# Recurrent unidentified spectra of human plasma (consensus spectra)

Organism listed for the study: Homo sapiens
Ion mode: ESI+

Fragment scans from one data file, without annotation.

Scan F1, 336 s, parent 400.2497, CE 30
**abundant [>30%]** 172.097; 154.086; 269.173
**less abundant [5-30%]** 263.160; 171.113; 314.705; 400.250; 173.100
**low abundance [<5%]** 384.260; 197.128

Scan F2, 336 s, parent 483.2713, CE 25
**abundant [>30%]** 483.271
**less abundant [5-30%]** 129.101; 203.101; 477.268; 86.095; 231.096; 132.100
**low abundance [<5%]** 74.058; 243.133; 468.930

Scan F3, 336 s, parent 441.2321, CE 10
**abundant [>30%]** 441.232
**low abundance [<5%]** 423.221; 342.916

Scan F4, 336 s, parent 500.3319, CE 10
**abundant [>30%]** 500.332
**low abundance [<5%]** 354.056; 472.974

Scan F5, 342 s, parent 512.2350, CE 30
**abundant [>30%]** 156.076; 110.071; 185.055; 88.039
**less abundant [5-30%]** 203.066; 231.061; 86.096; 346.088; 308.159; 201.123

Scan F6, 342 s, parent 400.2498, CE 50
**abundant [>30%]** 154.086
**less abundant [5-30%]** 172.097; 171.113; 197.128; 153.102; 196.145; 155.089; 82.065; 110.060; 126.091

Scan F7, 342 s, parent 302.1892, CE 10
**abundant [>30%]** 302.189; 293.184
**less abundant [5-30%]** 230.154; 293.686
**low abundance [<5%]** 238.166; 171.113; 294.187; 229.160; 221.139; 172.097

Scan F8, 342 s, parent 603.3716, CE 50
**abundant [>30%]** 154.086
**less abundant [5-30%]** 171.113; 172.097; 153.102; 197.128; 196.144; 118.086
**low abundance [<5%]** 155.089; 245.149; 126.091

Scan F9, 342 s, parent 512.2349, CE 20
**abundant [>30%]** 512.235
**less abundant [5-30%]** 156.076; 308.159; 507.983; 231.061; 507.733; 203.066; 508.233; 185.055; 346.088

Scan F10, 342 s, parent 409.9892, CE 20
**abundant [>30%]** 88.039; 156.076; 185.055; 110.071; 393.191; 393.442; 203.066; 308.159; 231.061; 201.123

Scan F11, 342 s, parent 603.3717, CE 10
**abundant [>30%]** 603.371
**low abundance [<5%]** 602.587; 603.533; 602.885; 603.590

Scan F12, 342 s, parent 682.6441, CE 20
**abundant [>30%]** 682.644; 156.076
**less abundant [5-30%]** 110.070; 308.158; 346.087; 676.974
**low abundance [<5%]** 157.079; 676.640; 284.171; 677.307

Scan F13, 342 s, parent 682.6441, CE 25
**abundant [>30%]** 156.076
**less abundant [5-30%]** 682.644; 110.070; 346.087; 308.158; 552.721; 284.171; 157.079; 231.060
**low abundance [<5%]** 266.160

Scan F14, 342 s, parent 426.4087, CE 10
**abundant [>30%]** 426.409
**low abundance [<5%]** 419.401; 419.201

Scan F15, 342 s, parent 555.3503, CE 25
**abundant [>30%]** 555.350
**low abundance [<5%]** 214.155; 385.244; 171.113; 154.086; 367.234; 342.202; 341.218; 215.139; 172.097

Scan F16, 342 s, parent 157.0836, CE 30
**abundant [>30%]** 56.965; 74.937
**less abundant [5-30%]** 115.964; 92.948; 72.937; 133.974; 53.939; 134.012; 116.002; 97.007

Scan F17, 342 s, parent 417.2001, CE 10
**abundant [>30%]** 417.199; 416.999; 417.399
**low abundance [<5%]** 416.276; 417.335

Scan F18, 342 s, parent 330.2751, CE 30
**abundant [>30%]** 330.275; 100.112; 214.144
**less abundant [5-30%]** 209.165; 196.133; 227.175; 86.096; 312.264; 117.139
**low abundance [<5%]** 154.086

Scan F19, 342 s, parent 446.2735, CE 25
**abundant [>30%]** 172.097; 446.274; 342.202; 263.160; 154.086
**less abundant [5-30%]** 433.266; 288.192; 379.255; 343.206; 360.729

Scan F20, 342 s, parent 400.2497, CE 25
**abundant [>30%]** 172.097; 400.250; 269.173; 263.160
**less abundant [5-30%]** 314.705; 154.086; 327.713; 171.113; 315.207; 173.100

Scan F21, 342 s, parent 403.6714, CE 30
**abundant [>30%]** 339.150; 86.097; 234.124; 316.147; 403.671; 102.055; 380.669; 330.145; 251.150; 84.045

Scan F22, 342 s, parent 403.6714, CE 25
**abundant [>30%]** 403.671; 339.150
**less abundant [5-30%]** 380.669; 339.652; 330.145; 394.666; 234.124; 86.097; 316.147; 102.055

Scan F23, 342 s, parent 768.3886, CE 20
**abundant [>30%]** 768.388; 380.193; 493.277
**less abundant [5-30%]** 251.150; 621.335; 518.246; 276.119; 353.182
**low abundance [<5%]** 494.280; 622.339

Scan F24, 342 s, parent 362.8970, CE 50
**abundant [>30%]** 154.086
**less abundant [5-30%]** 197.128; 172.097; 196.144; 110.096; 153.102; 155.089; 82.065; 118.086; 100.076

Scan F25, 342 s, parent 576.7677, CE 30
**abundant [>30%]** 569.231
**less abundant [5-30%]** 370.172; 299.135; 152.057; 159.077; 228.098; 570.234; 352.161; 210.087; 169.134

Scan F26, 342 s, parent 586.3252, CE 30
**abundant [>30%]** 215.139; 101.071; 353.182; 197.129; 225.124; 86.097
**less abundant [5-30%]** 129.102; 84.045; 243.134; 258.109

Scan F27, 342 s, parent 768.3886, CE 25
**abundant [>30%]** 380.193; 251.150; 493.277
**less abundant [5-30%]** 768.388; 621.336; 276.119; 234.124; 381.196; 408.188; 353.182

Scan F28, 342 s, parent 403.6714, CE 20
**abundant [>30%]** 403.671
**less abundant [5-30%]** 339.150; 394.666
**low abundance [<5%]** 395.160; 339.651; 380.668; 330.145; 171.138; 353.127; 347.129

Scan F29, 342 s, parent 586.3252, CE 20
**abundant [>30%]** 586.325
**less abundant [5-30%]** 577.320
**low abundance [<5%]** 577.820; 215.139; 101.071; 353.182; 129.102; 578.320; 529.782; 243.134

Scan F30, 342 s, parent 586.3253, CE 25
**abundant [>30%]** 586.325; 215.139; 101.071; 577.320
**less abundant [5-30%]** 353.182; 577.820; 129.102; 225.124; 243.134; 371.193

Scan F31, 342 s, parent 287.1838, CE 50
**abundant [>30%]** 154.086; 197.128
**less abundant [5-30%]** 99.068; 110.096; 153.102; 196.145; 171.113; 126.091; 82.065; 110.060

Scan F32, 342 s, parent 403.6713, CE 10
**abundant [>30%]** 403.671
**low abundance [<5%]** 171.138; 381.122; 363.111; 385.346; 353.127

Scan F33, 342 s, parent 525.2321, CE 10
**abundant [>30%]** 525.232

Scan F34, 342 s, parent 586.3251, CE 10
**abundant [>30%]** 586.325

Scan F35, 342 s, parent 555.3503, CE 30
**abundant [>30%]** 555.350; 214.155
**less abundant [5-30%]** 341.218; 154.086; 342.202; 367.234; 215.139
**low abundance [<5%]** 153.102; 197.128; 172.097

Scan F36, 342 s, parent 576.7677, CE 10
**abundant [>30%]** 576.767
**less abundant [5-30%]** 388.182; 569.231; 370.172
**low abundance [<5%]** 389.185; 152.057; 317.146; 274.092; 567.761; 299.135

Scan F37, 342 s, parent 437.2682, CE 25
**abundant [>30%]** 437.268; 172.097; 263.160
**less abundant [5-30%]** 351.723; 154.086; 306.191; 415.255; 428.263; 352.225; 173.100

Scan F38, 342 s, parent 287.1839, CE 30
**abundant [>30%]** 154.086; 184.121; 197.128
**less abundant [5-30%]** 172.097; 257.197; 171.113; 196.145; 239.187; 214.155; 270.181

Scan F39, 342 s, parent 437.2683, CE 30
**abundant [>30%]** 172.097; 154.086; 263.160
**less abundant [5-30%]** 306.191; 437.268; 351.723; 415.255; 197.128; 288.192; 297.186

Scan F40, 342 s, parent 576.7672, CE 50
**abundant [>30%]** 70.065; 110.072; 156.077; 210.087
**less abundant [5-30%]** 169.134; 159.077; 131.082; 228.098; 141.066; 152.057

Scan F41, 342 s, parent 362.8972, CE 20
**abundant [>30%]** 172.097; 266.181; 362.897; 314.873; 154.086
**less abundant [5-30%]** 315.211; 356.893; 357.227; 230.144; 184.121

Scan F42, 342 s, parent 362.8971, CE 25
**abundant [>30%]** 172.097; 154.086; 266.181
**less abundant [5-30%]** 184.121; 197.128; 288.192; 314.872; 315.212; 171.113; 269.173

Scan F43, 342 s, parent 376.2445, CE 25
**abundant [>30%]** 327.887; 328.221; 172.097; 154.086; 171.113
**less abundant [5-30%]** 321.883; 279.863; 265.181; 322.216; 189.123

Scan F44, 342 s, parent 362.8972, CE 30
**abundant [>30%]** 154.086; 172.097
**less abundant [5-30%]** 197.128; 184.121; 266.181; 288.192; 270.181; 171.113; 327.712; 155.089

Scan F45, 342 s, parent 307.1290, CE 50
**abundant [>30%]** 146.059; 84.959; 183.091; 156.080; 118.064; 56.964; 130.064; 144.080; 210.921; 168.080

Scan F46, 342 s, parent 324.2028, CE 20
**abundant [>30%]** 315.197; 252.167; 278.888; 306.192; 215.139
**less abundant [5-30%]** 282.905; 221.138; 315.699; 288.192; 192.080

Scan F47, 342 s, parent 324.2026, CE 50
**abundant [>30%]** 154.085; 197.128
**less abundant [5-30%]** 118.085; 110.095; 84.959; 99.067; 153.101; 126.090; 56.964; 155.089

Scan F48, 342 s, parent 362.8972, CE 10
**abundant [>30%]** 362.897
**less abundant [5-30%]** 356.894
**low abundance [<5%]** 314.873; 357.228; 172.097; 315.210; 357.898; 340.881; 321.210; 320.214

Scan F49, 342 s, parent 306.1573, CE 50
**abundant [>30%]** 154.086; 153.102
**less abundant [5-30%]** 157.081; 184.028; 227.070; 197.128; 190.086; 193.105; 148.076; 181.081

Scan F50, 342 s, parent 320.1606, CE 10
**abundant [>30%]** 320.160
**less abundant [5-30%]** 296.864; 70.065; 155.081; 297.076; 297.922
**low abundance [<5%]** 314.874; 278.852; 255.875; 315.932

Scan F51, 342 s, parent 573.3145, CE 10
**abundant [>30%]** 573.314

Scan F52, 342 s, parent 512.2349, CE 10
**abundant [>30%]** 512.235
**low abundance [<5%]** 308.159; 156.076; 507.733; 507.983

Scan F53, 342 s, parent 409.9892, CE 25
**abundant [>30%]** 110.071; 156.076; 88.039; 185.055; 86.096; 201.123
**less abundant [5-30%]** 203.066; 308.159; 393.191; 72.080

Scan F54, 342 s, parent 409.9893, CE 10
**abundant [>30%]** 409.990
**less abundant [5-30%]** 406.388
**low abundance [<5%]** 406.789; 231.061; 402.983; 403.184; 203.066; 397.694; 394.780; 397.944

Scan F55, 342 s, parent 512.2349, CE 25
**abundant [>30%]** 156.076; 110.071; 185.055; 231.061; 88.039; 203.066
**less abundant [5-30%]** 512.235; 308.159; 346.088; 507.983

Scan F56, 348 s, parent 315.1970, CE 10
**abundant [>30%]** 315.197
**less abundant [5-30%]** 306.192
**low abundance [<5%]** 172.097; 306.694; 221.139; 297.186; 154.086; 243.162

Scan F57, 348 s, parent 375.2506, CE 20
**abundant [>30%]** 375.250
**low abundance [<5%]** 335.166; 334.158; 164.919; 80.946; 333.852; 264.872; 161.017; 245.924; 282.883

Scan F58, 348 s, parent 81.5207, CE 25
**abundant [>30%]** 56.965
**low abundance [<5%]** 53.039; 79.054

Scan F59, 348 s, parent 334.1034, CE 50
**abundant [>30%]** 72.080; 84.044; 232.084
**less abundant [5-30%]** 242.045; 171.060; 173.057; 243.029; 171.007; 197.057; 99.007

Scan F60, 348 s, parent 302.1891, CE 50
**abundant [>30%]** 154.086
**less abundant [5-30%]** 197.128; 196.145; 99.068; 153.102; 118.086; 82.065; 110.096; 171.113; 110.060

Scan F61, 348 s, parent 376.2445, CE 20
**abundant [>30%]** 376.244; 327.887; 328.221
**less abundant [5-30%]** 370.241; 172.097; 321.883; 154.086; 278.179; 171.113; 189.123

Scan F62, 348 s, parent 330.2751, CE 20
**abundant [>30%]** 330.275
**low abundance [<5%]** 214.144; 227.175; 209.165; 100.112; 72.081; 154.086; 171.113; 172.097; 312.264

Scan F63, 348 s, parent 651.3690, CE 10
**abundant [>30%]** 651.369

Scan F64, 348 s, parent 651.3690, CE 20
**abundant [>30%]** 651.369
**low abundance [<5%]** 506.681; 184.073

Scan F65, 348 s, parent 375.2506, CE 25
**abundant [>30%]** 375.250
**low abundance [<5%]** 164.919; 335.166; 80.947; 72.079; 161.017; 306.851; 254.888; 264.872; 282.883

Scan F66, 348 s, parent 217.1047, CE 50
**abundant [>30%]** 55.934; 114.971; 56.964
**less abundant [5-30%]** 90.947; 72.937; 84.959; 104.987; 194.943; 132.982; 91.053

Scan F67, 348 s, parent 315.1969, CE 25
**abundant [>30%]** 154.086; 172.097; 221.139; 215.139; 197.128
**less abundant [5-30%]** 306.192; 306.683; 171.113; 270.181; 288.192

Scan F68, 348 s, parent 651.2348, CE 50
**abundant [>30%]** 447.196; 376.159; 333.153; 262.116; 404.154
**less abundant [5-30%]** 359.132; 307.138; 360.164; 405.136; 155.042

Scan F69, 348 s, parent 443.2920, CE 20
**abundant [>30%]** 443.292; 434.287
**less abundant [5-30%]** 215.139; 412.766; 172.097; 434.788; 349.234; 154.086; 413.267
**low abundance [<5%]** 349.735

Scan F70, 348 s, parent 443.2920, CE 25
**abundant [>30%]** 215.139; 172.097; 443.292; 349.234; 434.287; 154.086; 412.766
**less abundant [5-30%]** 434.788; 349.735; 197.128

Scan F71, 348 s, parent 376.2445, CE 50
**abundant [>30%]** 154.086
**less abundant [5-30%]** 197.128; 196.145; 171.113; 172.097; 153.102; 155.089; 110.096; 184.121; 214.155

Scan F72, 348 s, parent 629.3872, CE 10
**abundant [>30%]** 629.387
**low abundance [<5%]** 415.255

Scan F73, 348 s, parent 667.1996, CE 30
**abundant [>30%]** 339.061; 321.050; 437.145
**less abundant [5-30%]** 323.102; 552.172; 269.092; 463.161; 243.029; 224.034; 268.024

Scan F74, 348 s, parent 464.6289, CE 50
**abundant [>30%]** 154.086; 197.128
**less abundant [5-30%]** 172.097; 196.145; 171.113; 155.089; 215.139; 110.096; 118.086; 270.181

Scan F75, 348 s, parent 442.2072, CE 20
**abundant [>30%]** 58.065
**less abundant [5-30%]** 442.207

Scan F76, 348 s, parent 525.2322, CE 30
**abundant [>30%]** 86.097; 157.097; 185.092; 70.065
**less abundant [5-30%]** 183.149; 481.716; 298.176; 211.144; 280.166; 482.217

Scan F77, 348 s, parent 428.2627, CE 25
**abundant [>30%]** 428.262; 172.097
**less abundant [5-30%]** 154.086; 419.257; 197.128; 355.725; 342.202; 171.113; 215.139; 391.737

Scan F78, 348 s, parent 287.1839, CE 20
**abundant [>30%]** 184.121; 215.149; 172.097; 154.086
**less abundant [5-30%]** 257.197; 206.143; 278.179; 214.155; 269.174; 197.129

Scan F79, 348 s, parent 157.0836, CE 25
**abundant [>30%]** 56.965; 115.964
**less abundant [5-30%]** 74.937; 157.083; 133.974; 97.991; 116.002; 72.937; 92.948; 134.012

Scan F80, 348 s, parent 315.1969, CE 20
**abundant [>30%]** 315.197; 306.192; 154.086; 221.139; 172.097; 215.139; 306.682
**less abundant [5-30%]** 252.167; 243.150; 197.128

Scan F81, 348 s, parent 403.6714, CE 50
**abundant [>30%]** 86.097; 110.071; 84.045; 305.056; 234.124; 102.055
**less abundant [5-30%]** 277.061; 130.050; 295.071; 190.134

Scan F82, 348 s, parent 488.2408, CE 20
**abundant [>30%]** 147.077; 218.114
**less abundant [5-30%]** 130.050; 159.113; 187.108; 101.071; 315.166; 72.081; 201.087; 444.209

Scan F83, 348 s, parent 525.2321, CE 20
**abundant [>30%]** 525.232
**less abundant [5-30%]** 86.097; 185.092; 481.716; 493.233; 298.176; 433.190
**low abundance [<5%]** 157.097; 482.217; 516.227

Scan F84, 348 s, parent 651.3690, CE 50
**abundant [>30%]** 364.184; 437.237; 651.369; 393.211; 154.086; 310.174; 338.168; 607.343; 321.142; 265.116

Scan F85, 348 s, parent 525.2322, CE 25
**abundant [>30%]** 525.232; 86.097; 185.092; 157.097; 481.716; 298.176
**less abundant [5-30%]** 70.065; 482.217; 493.233; 433.190

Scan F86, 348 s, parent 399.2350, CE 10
**abundant [>30%]** 399.235
**low abundance [<5%]** 353.127; 335.116; 376.143; 358.132

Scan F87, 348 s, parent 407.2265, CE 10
**abundant [>30%]** 407.227

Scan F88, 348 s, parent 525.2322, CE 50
**abundant [>30%]** 70.065
**less abundant [5-30%]** 157.097; 86.097; 185.092; 183.149; 187.072; 60.045; 273.120; 373.183
**low abundance [<5%]** 102.055

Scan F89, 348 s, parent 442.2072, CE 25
**abundant [>30%]** 58.065

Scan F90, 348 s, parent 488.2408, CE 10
**abundant [>30%]** 147.077; 488.240; 218.114; 317.182
**less abundant [5-30%]** 444.208; 445.241; 187.108; 315.166; 148.080
**low abundance [<5%]** 395.190

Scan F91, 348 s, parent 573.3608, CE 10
**abundant [>30%]** 573.361
**low abundance [<5%]** 572.864

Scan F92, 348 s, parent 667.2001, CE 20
**abundant [>30%]** 667.199
**less abundant [5-30%]** 649.188; 339.061; 552.172; 437.145; 321.050; 623.209
**low abundance [<5%]** 535.146; 650.179; 161.018

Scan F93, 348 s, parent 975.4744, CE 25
**abundant [>30%]** 315.167; 444.209; 258.109; 345.141; 641.289; 101.071; 659.300; 327.130; 426.198; 216.098

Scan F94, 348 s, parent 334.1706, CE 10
**abundant [>30%]** 334.171
**low abundance [<5%]** 292.926; 149.023; 311.856

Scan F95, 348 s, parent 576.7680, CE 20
**abundant [>30%]** 388.183; 370.172; 569.231
**less abundant [5-30%]** 352.161; 299.135; 317.146; 360.188; 152.057; 389.186; 342.177

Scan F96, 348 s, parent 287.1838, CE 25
**abundant [>30%]** 184.121; 154.086; 172.097
**less abundant [5-30%]** 197.128; 257.197; 171.113; 206.143; 214.155; 270.181; 239.186

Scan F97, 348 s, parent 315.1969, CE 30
**abundant [>30%]** 154.086; 197.128; 172.097
**less abundant [5-30%]** 215.139; 221.139; 270.181; 171.113; 153.102; 155.090; 288.192

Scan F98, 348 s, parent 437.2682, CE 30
**abundant [>30%]** 154.086; 364.731; 342.202; 172.097
**less abundant [5-30%]** 197.128; 437.268; 365.233; 171.113; 249.098; 319.199

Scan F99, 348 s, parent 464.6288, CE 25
**abundant [>30%]** 172.097; 215.139; 154.086; 263.160
**less abundant [5-30%]** 421.771; 400.250; 306.203; 197.128; 288.192; 422.272

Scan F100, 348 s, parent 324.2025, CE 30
**abundant [>30%]** 154.085; 197.128; 221.139; 215.139; 288.192; 172.096
**less abundant [5-30%]** 192.080; 243.162; 270.181; 278.186

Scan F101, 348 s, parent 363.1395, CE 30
**abundant [>30%]** 70.065; 60.045
**less abundant [5-30%]** 86.097; 297.116; 84.045; 339.221; 127.087; 353.128; 317.865; 241.002

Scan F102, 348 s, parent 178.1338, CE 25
**abundant [>30%]** 178.134
**low abundance [<5%]** 131.974

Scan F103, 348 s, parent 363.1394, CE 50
**abundant [>30%]** 70.065
**less abundant [5-30%]** 60.045; 86.097; 84.045; 110.072; 102.055; 84.081; 112.087; 339.221; 237.909

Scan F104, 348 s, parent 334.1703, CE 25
**abundant [>30%]** 334.171
**less abundant [5-30%]** 154.086; 172.097; 312.157; 197.128
**low abundance [<5%]** 325.165; 306.158; 149.023; 280.157; 215.138

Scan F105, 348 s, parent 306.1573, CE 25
**abundant [>30%]** 306.158; 242.134
**less abundant [5-30%]** 154.086; 297.152; 172.097; 215.139; 197.128
**low abundance [<5%]** 233.128; 288.147; 212.099

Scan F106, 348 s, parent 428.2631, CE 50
**abundant [>30%]** 154.086
**less abundant [5-30%]** 197.128; 172.097; 110.096; 196.144; 171.113; 155.089; 153.102; 100.076
**low abundance [<5%]** 126.091

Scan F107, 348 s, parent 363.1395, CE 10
**abundant [>30%]** 363.139
**low abundance [<5%]** 353.127; 339.221; 340.880; 226.951; 335.116; 341.806; 321.209; 192.045; 231.061

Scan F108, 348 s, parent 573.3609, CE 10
**abundant [>30%]** 573.361
**low abundance [<5%]** 178.249

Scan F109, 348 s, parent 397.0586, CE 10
**abundant [>30%]** 397.059
**less abundant [5-30%]** 271.153; 317.101
**low abundance [<5%]** 299.091; 356.848; 378.817; 391.022; 308.898; 379.047; 306.850

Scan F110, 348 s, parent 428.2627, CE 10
**abundant [>30%]** 428.262
**less abundant [5-30%]** 428.228; 427.773; 427.946
**low abundance [<5%]** 428.730; 428.388; 428.516; 427.273; 427.303; 428.075

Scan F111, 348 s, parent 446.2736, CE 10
**abundant [>30%]** 446.274

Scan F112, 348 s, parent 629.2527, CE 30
**abundant [>30%]** 72.080; 240.134; 230.077; 337.150
**less abundant [5-30%]** 268.129; 87.055; 214.118; 497.199; 248.087; 312.118

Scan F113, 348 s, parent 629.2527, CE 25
**abundant [>30%]** 230.077; 240.134; 497.199; 72.080; 382.172; 268.129; 248.087; 337.150; 362.130; 345.103

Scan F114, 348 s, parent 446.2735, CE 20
**abundant [>30%]** 446.274
**less abundant [5-30%]** 172.096; 263.160; 360.729; 342.202
**low abundance [<5%]** 315.197; 361.230; 154.086; 433.266; 173.100

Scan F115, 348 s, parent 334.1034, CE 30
**abundant [>30%]** 232.084
**less abundant [5-30%]** 281.084; 268.076; 290.099; 219.076; 72.080
**low abundance [<5%]** 245.074; 323.103; 254.079; 210.071

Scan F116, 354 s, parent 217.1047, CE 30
**abundant [>30%]** 217.105
**low abundance [<5%]** 114.971; 200.128; 198.113; 84.960; 56.965; 126.091; 194.943; 72.081; 176.972

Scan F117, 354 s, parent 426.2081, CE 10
**abundant [>30%]** 426.409; 426.208
**low abundance [<5%]** 425.832; 426.291; 425.432; 425.288; 426.034

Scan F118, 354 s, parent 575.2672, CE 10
**abundant [>30%]** 575.266
**less abundant [5-30%]** 444.172; 315.130; 186.087
**low abundance [<5%]** 390.187; 557.256; 261.145; 445.175; 152.057
